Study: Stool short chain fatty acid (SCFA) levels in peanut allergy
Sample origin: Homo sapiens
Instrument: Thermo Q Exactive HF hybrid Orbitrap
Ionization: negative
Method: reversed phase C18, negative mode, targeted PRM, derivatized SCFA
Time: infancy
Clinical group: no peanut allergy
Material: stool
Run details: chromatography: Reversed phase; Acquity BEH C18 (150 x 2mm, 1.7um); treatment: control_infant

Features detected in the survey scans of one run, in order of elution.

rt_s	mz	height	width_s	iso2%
334	423.8436	5.3e3	4	-
334	429.0120	5.2e3	2	-
334	199.8992	1.7e4	4	-
334	277.9404	1.4e4	5	-
334	239.0804	9.0e3	4	-
335	322.1162	1.2e4	4	-
335	232.7640	7.6e3	7	-
335	297.8276	6.9e3	9	-
335	385.8341	5.7e3	6	-
335	188.8872	5.6e3	1	-
335	368.0419	5.5e3	3	-
335	180.0845	9.6e3	5	-
335	392.7814	7.4e3	8	-
335	378.8460	6.3e3	3	-
335	156.9150	5.6e3	5	-
335	245.9475	5.4e3	6	-
335	252.0628	2.9e4	4	-
335	277.8770	1.4e4	13	-
335	307.0746	6.7e3	2	-
335	228.9029	5.9e3	5	-
336	265.8513	1.1e4	9	-
336	263.8896	8.0e3	8	-
336	355.8558	7.7e3	10	-
336	294.9153	7.1e3	4	-
336	161.8841	5.2e3	2	-
336	305.8611	1.1e4	11	-
336	295.8821	8.9e3	9	-
336	261.8927	8.5e3	9	-
336	283.9473	7.2e3	9	-
336	389.8924	5.6e3	4	-
337	159.8861	1.2e4	11	-
337	234.1582	8.1e3	11	-
337	234.9342	7.8e3	11	-
337	177.9517	5.7e3	3	-
337	219.8625	5.5e3	3	-
337	259.9164	5.2e3	3	-
337	370.8870	1.2e4	13	-
337	229.8743	1.2e4	13	-
337	295.1051	9.0e3	3	-
337	164.8355	7.9e3	9	-
337	264.8726	7.8e3	10	-
337	187.8884	6.9e3	3	-
337	308.8990	6.4e3	9	-
337	287.9131	6.1e3	3	-
337	174.9965	2.1e4	3	-
337	235.9902	1.6e4	3	-
337	295.9057	1.1e4	12	-
337	181.0153	1.0e4	3	-
337	336.0820	1.0e4	3	-
337	234.7616	8.6e3	4	-
337	324.8828	8.3e3	12	-
337	276.9225	8.0e3	11	-
337	257.8194	5.8e3	4	-
338	228.9602	1.2e4	12	-
338	359.8533	6.2e3	4	-
338	243.0107	6.0e3	4	-
338	207.8365	2.4e4	11	-
338	160.8413	2.4e4	9	-
338	172.8674	1.5e4	12	-
338	392.8469	8.8e3	12	-
338	267.8872	8.6e3	11	-
338	327.9074	7.8e3	2	-
338	304.0710	6.2e3	2	-
338	266.9103	5.9e3	6	-
338	331.0901	1.7e4	3	-
338	168.0020	1.7e4	9	-
338	199.8992	1.4e4	3	-
338	201.9321	1.4e4	11	-
338	365.8897	9.4e3	3	-
338	290.9715	5.6e3	6	-
338	363.8892	5.4e3	5	-
338	226.9114	5.2e3	7	-
339	162.8384	2.2e4	10	-
339	309.8569	9.6e3	12	-
339	160.8920	8.2e3	7	-
339	301.0310	7.1e3	11	-
339	391.8886	6.3e3	9	-
339	383.8520	5.4e3	3	-
339	239.1230	5.2e3	5	-
339	375.1428	3.0e4	2	-
339	187.8732	8.4e3	9	-
339	196.9215	8.2e3	11	-
339	165.0187	7.9e3	11	-
339	272.9546	6.5e3	9	-
339	228.9941	5.6e3	4	-
339	392.1332	1.1e4	2	-
339	365.1140	7.8e3	1	-
339	377.8581	7.8e3	9	-
339	333.9386	1.8e4	42	-
339	288.9369	1.1e4	3	-
339	396.8917	1.1e4	7	-
339	343.8939	9.9e3	5	-
339	180.8122	9.9e3	13	-
339	202.9607	7.1e3	10	-
339	482.8125	7.0e3	9	-
339	453.8217	7.0e3	4	-
339	283.9296	7.0e3	2	-
339	182.9881	6.2e3	2	-
340	407.8728	1.0e4	11	-
340	339.8851	1.2e4	14	-
